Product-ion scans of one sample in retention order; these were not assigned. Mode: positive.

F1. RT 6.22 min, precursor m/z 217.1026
95.0851  0.179
129.0574  0.140
196.9773  0.064
215.0218  0.179
217.1039  1.000

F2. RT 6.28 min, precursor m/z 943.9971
157.1002  0.148
234.9898  0.135
284.9655  0.103
295.1371  0.082
316.9231  0.142
336.1902  0.116
337.0981  0.417
365.0843  0.098
365.1400  0.095
372.8826  0.124
392.8259  0.119
411.0546  0.092
490.0268  0.124
512.9519  0.100
523.1387  0.172
542.6035  0.042
551.1437  0.098
570.8148  0.084
603.0413  0.137
628.8518  0.137
629.9329  0.069
631.0162  0.087
631.6130  0.045
675.6481  0.142
823.1082  0.071
825.7606  0.092
934.4021  0.058
941.2505  0.055
942.1794  0.040
943.9890  1.000

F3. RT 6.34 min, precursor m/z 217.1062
105.0396  0.226
126.0783  0.058
134.9636  0.312
175.9224  0.053
184.0110  0.236
217.1058  1.000

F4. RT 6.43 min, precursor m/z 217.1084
82.9425  0.154
101.0495  0.207
106.0352  0.167
160.9816  0.167
161.1034  0.207
179.0024  0.203
217.1094  1.000

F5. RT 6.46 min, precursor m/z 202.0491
201.0509  0.183
201.1304  0.183
202.0141  0.104
202.0470  1.000

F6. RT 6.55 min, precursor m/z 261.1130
131.8795  1.000

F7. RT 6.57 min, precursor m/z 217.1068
105.0359  0.351
217.1051  1.000

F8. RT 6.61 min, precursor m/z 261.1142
100.9892  0.763
221.1831  1.000
239.0268  0.644

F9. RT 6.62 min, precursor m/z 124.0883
106.0779  0.253
124.0880  1.000

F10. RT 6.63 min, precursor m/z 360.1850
105.0351  0.255
106.0419  0.056
163.0424  0.149
163.0751  1.000
164.0727  0.104
164.0883  0.104
322.7804  0.112
325.0232  0.098
357.2512  0.116

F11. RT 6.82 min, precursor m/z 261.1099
132.4084  0.385
242.5462  1.000

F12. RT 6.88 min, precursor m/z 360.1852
105.0363  0.208
163.0414  0.116
163.0732  1.000
164.0607  0.092
270.0337  0.041
341.2667  0.083
344.1600  0.079
358.2747  0.112

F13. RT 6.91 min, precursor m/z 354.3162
81.9668  0.115
82.9345  0.262
105.0367  0.344
125.1113  0.268
175.1081  0.273
205.2071  0.109
217.0797  0.164
220.9369  0.224
230.1052  0.251
232.9037  0.120
252.2831  0.284
290.1999  0.268
303.1929  0.142
313.3025  0.235
314.2991  0.229
321.1692  0.333
331.1456  0.229
331.2919  1.000
333.3025  0.470
348.0800  0.251
349.2715  0.317
349.3148  0.142
350.8723  0.060
350.9991  0.060
352.2063  0.180

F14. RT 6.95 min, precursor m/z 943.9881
338.1034  0.126
365.1212  0.123
425.9855  0.066
432.9485  0.204
456.1333  0.129
465.4602  0.066
537.2443  0.162
626.3693  0.150
664.3815  0.087
828.0601  0.150
864.5326  0.066
943.9845  1.000

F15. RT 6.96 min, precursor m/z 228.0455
95.0913  0.126
105.0346  0.199
153.0805  0.112
167.1046  0.213
204.9622  0.152
228.0440  1.000

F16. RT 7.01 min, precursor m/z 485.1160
191.9895  0.073
224.0748  0.065
224.9879  0.086
231.9164  0.102
268.9519  0.083
282.0511  0.058
284.0563  0.079
319.1396  0.102
419.2044  0.113
447.1401  0.077
465.1263  0.052
467.3493  0.061
485.1137  1.000

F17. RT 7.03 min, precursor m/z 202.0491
182.0433  0.357
202.0523  1.000

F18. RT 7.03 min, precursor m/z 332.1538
105.0336  0.110
107.0368  0.072
149.0582  1.000
150.0669  0.080
151.0715  0.129
233.1632  0.081
294.1801  0.034
315.0908  0.131
315.1212  0.066

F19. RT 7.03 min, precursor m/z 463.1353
167.0614  0.288
223.0625  1.000
224.0651  0.481
225.0431  0.210
244.8646  0.132
251.0696  0.222
265.0228  0.144
266.9789  0.214
267.9821  0.099
281.0470  0.152
285.0160  0.136
291.1827  0.198
294.2065  0.210
297.0630  0.202
297.0783  0.189
298.9843  0.140
299.0645  0.461
300.0708  0.053
338.1201  0.218
338.7413  0.082
356.0603  0.123
359.0208  0.165
359.0394  0.156
365.1388  0.156
371.0580  0.210
371.0950  0.214
373.0532  0.177
381.2385  0.132
431.0688  0.177

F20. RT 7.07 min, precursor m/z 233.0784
232.2603  0.047
233.0008  0.022
233.0229  0.065
233.0764  1.000

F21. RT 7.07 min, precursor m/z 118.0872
118.0856  1.000

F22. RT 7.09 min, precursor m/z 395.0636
80.9507  0.122
152.0419  0.058
178.2166  0.058
311.7672  0.090
337.0517  0.239
337.1045  1.000
338.0637  0.120
338.1092  0.274
339.0976  0.117
353.2865  0.178
375.0376  0.070
377.3058  0.122
377.3621  0.117

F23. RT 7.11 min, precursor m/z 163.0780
105.0327  0.385
119.2051  0.052
163.0759  1.000

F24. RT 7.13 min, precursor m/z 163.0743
105.0375  1.000
106.0354  0.316

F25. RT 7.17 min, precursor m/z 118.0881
91.0548  0.299
101.1777  0.052
118.0861  1.000

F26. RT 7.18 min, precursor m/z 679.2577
337.1057  0.609
338.1082  0.075
339.1161  0.024
365.1357  1.000
366.1417  0.278
367.1397  0.048

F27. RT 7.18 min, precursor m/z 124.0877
123.0930  0.102
123.6496  0.038
124.0352  0.166
124.0877  1.000
124.5545  0.022

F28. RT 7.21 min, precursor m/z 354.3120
99.0638  0.358
117.0727  0.185
120.0471  0.407
141.1631  0.284
172.0921  0.469
230.1284  0.216
233.1068  0.235
235.1850  0.265
307.3220  0.068
331.2130  0.407
331.2364  0.259
331.3054  0.679
332.2957  0.210
333.3126  0.395
349.3163  0.321
354.3120  1.000

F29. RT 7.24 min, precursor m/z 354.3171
119.0753  0.264
131.0901  0.296
147.0843  0.199
208.0293  0.134
222.0594  0.162
289.2491  0.236
295.3014  0.107
313.2641  0.329
313.3045  0.176
329.2768  0.185
329.9560  0.093
331.3048  0.542
332.2920  0.315
332.3229  0.194
335.3005  0.051
335.6570  0.176
354.3164  1.000

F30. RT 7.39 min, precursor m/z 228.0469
158.9168  0.800
160.8479  0.325
162.9458  1.000
183.7885  0.500
213.1487  0.875

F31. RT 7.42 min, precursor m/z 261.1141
150.1851  0.142
207.1304  0.483
227.8080  0.142
240.0409  0.241
261.1121  1.000

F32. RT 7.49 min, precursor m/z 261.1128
148.2314  0.096
173.2913  0.096
204.1043  0.178
245.1265  0.274
261.1129  1.000

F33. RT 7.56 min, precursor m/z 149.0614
105.0354  0.145
114.8567  0.018
149.0577  1.000

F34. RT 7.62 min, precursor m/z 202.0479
158.9614  0.129
165.0816  0.096
202.0499  1.000

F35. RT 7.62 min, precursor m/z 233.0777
106.8970  0.173
165.0513  0.169
179.0025  0.099
215.0177  0.097
233.0783  1.000

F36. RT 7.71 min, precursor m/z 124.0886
119.8989  0.024
124.0889  1.000

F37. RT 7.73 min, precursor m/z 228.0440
202.0458  0.174
228.0454  1.000

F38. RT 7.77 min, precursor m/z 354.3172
97.1019  0.095
122.0625  0.057
125.1054  0.112
148.0850  0.136
230.1450  0.188
246.2106  0.139
313.2822  0.259
315.1303  0.090
331.2998  0.619
332.2816  0.267
333.3031  0.098
337.2506  0.090
349.2208  0.101
349.3236  0.131
354.3134  1.000

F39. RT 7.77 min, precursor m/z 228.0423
85.0983  0.798
90.9785  1.000
143.9851  0.213
149.0619  0.457
153.1532  0.479
196.9654  0.351

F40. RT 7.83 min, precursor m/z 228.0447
96.0904  0.709
105.0307  1.000
143.0973  0.722
158.9666  0.625
174.9808  0.806
196.1351  0.514
211.1271  0.500
213.9679  0.694

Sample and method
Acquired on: maXis
Study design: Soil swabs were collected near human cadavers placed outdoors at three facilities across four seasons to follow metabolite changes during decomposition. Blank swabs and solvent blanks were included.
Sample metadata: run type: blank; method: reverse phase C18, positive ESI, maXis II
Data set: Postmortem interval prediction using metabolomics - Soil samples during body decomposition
